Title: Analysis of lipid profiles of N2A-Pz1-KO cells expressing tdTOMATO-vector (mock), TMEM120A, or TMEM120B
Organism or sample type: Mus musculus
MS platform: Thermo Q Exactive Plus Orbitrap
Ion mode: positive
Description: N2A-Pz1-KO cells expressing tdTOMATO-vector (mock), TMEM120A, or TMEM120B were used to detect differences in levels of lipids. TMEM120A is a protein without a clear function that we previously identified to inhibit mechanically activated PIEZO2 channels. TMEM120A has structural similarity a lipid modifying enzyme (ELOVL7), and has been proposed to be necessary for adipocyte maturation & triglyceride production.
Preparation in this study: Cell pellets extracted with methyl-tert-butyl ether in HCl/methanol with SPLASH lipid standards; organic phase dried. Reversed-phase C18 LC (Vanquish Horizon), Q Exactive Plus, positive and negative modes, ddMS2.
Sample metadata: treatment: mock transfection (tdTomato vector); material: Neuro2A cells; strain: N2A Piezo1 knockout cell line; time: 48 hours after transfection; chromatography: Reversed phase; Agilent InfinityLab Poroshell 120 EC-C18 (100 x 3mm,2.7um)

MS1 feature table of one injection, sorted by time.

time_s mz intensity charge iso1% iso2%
909 618.5449 1.4e5 1 48 -
909 652.6605 8.0e4 - - -
909 838.7122 7.7e4 - - -
910 857.7040 1.3e5 - - -
910 699.5891 1.2e5 - - -
910 644.5606 7.8e4 - - -
910 868.7597 7.5e4 - - -
910 886.7247 5.1e5 1 58 18
910 924.7407 3.6e5 - - -
910 628.6134 2.4e5 - - -
911 680.7380 5.9e5 1 43 -
911 544.5084 2.1e5 1 42 -
911 597.5811 1.7e5 - - -
911 682.6334 3.7e5 - - -
911 594.9433 2.7e5 - - -
911 798.6807 2.5e5 - - -
911 720.6492 1.9e5 - - -
911 856.7001 1.7e5 - - -
911 593.6336 1.6e5 - - -
911 912.7406 1.3e5 - - -
911 961.7112 8.9e4 - - -
911 388.2112 8.0e4 - - -
912 594.5450 1.1e5 - - -
913 1010.7642 3.2e5 1 80 25
913 1099.6141 2.0e5 1 43 -
913 696.6137 8.4e4 - - -
913 854.6972 7.9e4 - - -
913 825.7000 1.5e5 - - -
913 884.7454 1.3e5 - - -
913 721.6527 1.1e5 - - -
913 913.7437 9.3e4 - - -
913 594.6370 7.5e4 - - -
914 678.6750 2.7e5 1 57 -
914 461.3661 1.4e5 - - -
914 641.6265 7.9e4 - - -
914 962.7145 7.5e4 - - -
914 649.4646 5.8e5 - - -
914 876.7314 5.2e5 - - -
914 710.7011 1.2e5 - - -
914 814.6693 9.5e4 - - -
915 730.6914 1.4e5 - - -
915 636.6648 8.6e4 - - -
915 885.7495 8.2e4 - - -
915 824.6964 2.7e5 - - -
915 614.6073 2.2e5 1 44 -
915 722.6083 7.9e4 - - -
916 588.6071 1.1e5 - - -
916 948.7397 1.1e5 - - -
916 623.5969 7.8e4 - - -
916 640.6230 1.8e5 - - -
916 923.7269 1.8e5 - - -
916 756.7068 1.5e5 1 53 -
916 840.7278 1.4e5 - - -
916 650.4679 1.2e5 - - -
916 844.7524 1.1e5 1 70 -
916 850.7118 1.0e5 - - -
916 708.6490 8.8e4 - - -
916 624.6282 8.2e4 - - -
916 798.6384 7.6e4 - - -
917 814.7126 1.4e5 - - -
917 653.9987 1.3e5 - - -
917 663.5887 4.9e5 - - -
917 729.7151 2.5e5 1 26 -
917 625.9676 1.9e5 - - -
917 818.7008 1.7e5 1 66 -
918 635.5968 3.6e5 1 45 -
918 922.7238 3.2e5 - - -
918 702.6384 1.7e5 - - -
918 367.3354 1.3e5 - - -
918 727.5649 1.1e5 - - -
918 430.8877 9.3e4 - - -
918 397.3672 8.0e4 - - -
918 686.6657 4.7e5 1 63 12
918 641.6071 4.1e5 - - -
918 584.5114 1.5e5 - - -
918 969.8348 1.1e5 - - -
918 678.6387 9.7e4 - - -
918 866.7785 8.8e4 - - -
918 572.5243 8.3e4 - - -
918 759.6046 7.7e4 - - -
918 661.5949 7.4e4 - - -
919 728.7117 5.2e5 - - -
919 613.6035 2.6e5 - - -
919 754.7271 1.7e5 1 65 -
919 741.7152 8.2e4 - - -
919 877.7340 1.0e5 - - -
919 661.6431 9.8e4 - - -
919 680.6912 8.4e4 - - -
919 637.5159 7.9e4 - - -
919 841.7316 7.8e4 - - -
919 716.6544 7.5e4 - - -
919 713.6840 7.4e4 - - -
919 371.3576 7.4e4 - - -
920 632.5602 4.5e5 - - -
920 742.7276 3.3e5 1 53 -
920 369.3360 2.0e5 - - -
920 660.5931 1.6e5 - - -
920 689.6042 1.1e5 - - -
920 583.5080 3.1e5 - - -
920 675.5888 2.3e5 1 46 -
920 620.5609 8.3e4 - - -
921 553.5186 1.5e5 - - -
921 724.7166 1.4e5 - - -
921 639.6192 9.5e4 - - -
921 570.5451 6.7e5 1 40 -
921 633.5787 5.1e5 1 44 -
921 684.6129 4.5e5 1 45 -
921 701.6043 3.1e5 1 54 -
921 633.5642 1.9e5 - - -
921 952.7725 1.7e5 1 66 -
921 620.6054 1.2e5 - - -
921 679.6226 1.2e5 - - -
921 703.6418 9.5e4 - - -
922 566.9119 2.4e5 - - -
922 710.6286 1.4e5 - - -
922 698.7009 9.3e4 - - -
922 727.6200 1.1e5 1 60 -
922 554.5219 7.4e4 - - -
923 638.6159 4.1e5 - - -
923 619.6016 2.6e5 - - -
923 772.7014 1.4e5 1 51 -
923 395.3513 7.8e4 - - -
924 723.6682 6.8e5 1 12 -
924 659.5942 2.6e5 - - -
924 603.6047 1.5e5 1 40 -
924 736.6443 7.5e4 - - -
924 798.7169 9.3e4 - - -
925 860.7464 4.0e5 1 59 21
925 826.7122 2.9e5 1 56 -
925 716.6695 2.0e5 1 59 -
925 646.5766 9.8e4 - - -
925 872.7842 8.6e4 1 64 -
925 725.7200 7.8e4 - - -
925 672.6503 1.4e5 1 54 -
925 395.3666 7.7e4 - - -
926 680.6543 2.9e5 1 47 -
926 914.7565 1.8e5 1 57 -
927 623.5797 9.3e4 - - -
927 853.7311 2.5e5 - - -
927 644.5605 1.1e5 1 40 -
927 724.6458 7.9e4 - - -
928 710.6648 2.0e5 1 51 -
928 940.7717 9.0e4 - - -
928 748.6804 8.6e4 1 56 -
928 936.8215 8.1e4 - - -
928 584.5594 7.6e4 - - -
928 922.8061 9.7e4 - - -
929 852.7277 4.4e5 - - -
929 696.6134 3.7e5 - - -
929 397.3824 1.3e5 - - -
929 738.7326 8.4e4 - - -
929 627.5334 7.4e4 - - -
929 622.5763 2.4e5 - - -
930 886.7620 1.9e5 1 68 -
930 758.7225 1.1e5 1 47 -
930 903.7599 5.0e5 1 35 -
930 697.6168 1.7e5 - - -
930 668.6545 1.0e5 1 47 -
930 868.7597 7.6e4 - - -
931 784.7016 2.4e5 1 59 -
931 842.7436 8.6e4 - - -
931 784.7382 8.3e4 1 62 -
931 726.6969 2.0e5 - - -
931 950.7540 1.6e5 - - -
931 868.7955 1.1e5 - - -
932 860.7311 1.7e5 1 55 -
932 518.4928 7.7e4 - - -
932 878.7433 2.3e5 1 63 -
932 756.7431 1.9e5 1 59 -
932 810.7173 1.4e5 - - -
932 768.7433 1.3e5 1 55 -
932 496.5083 1.1e5 - - -
932 894.8111 9.0e4 1 63 -
932 600.5558 8.1e4 - - -
933 712.6442 3.8e5 1 46 -
933 714.6965 1.9e5 1 51 -
933 727.7010 1.4e5 - - -
933 669.6385 1.4e5 - - -
933 951.7574 9.5e4 - - -
933 782.7588 8.6e4 1 50 -
933 703.6201 5.4e5 1 49 -
933 383.3302 1.6e5 - - -
934 663.6279 4.6e5 1 49 -
934 522.5241 2.8e5 1 35 -
934 752.7132 1.9e5 - - -
934 730.6389 1.8e5 - - -
934 425.3984 1.6e5 - - -
934 479.4818 9.1e4 - - -
934 794.7589 7.7e4 - - -
934 689.6435 1.8e5 1 52 -
934 397.3672 9.7e4 - - -
935 665.6438 4.5e5 1 47 12
935 752.7481 1.1e5 - - -
935 505.4972 8.1e4 - - -
935 621.6172 4.2e5 1 52 13
935 738.6598 3.4e5 1 49 -
935 691.6202 2.7e5 1 46 -
935 684.6868 1.4e5 1 61 -
935 842.7074 1.3e5 1 67 -
935 972.7697 1.1e5 1 64 -
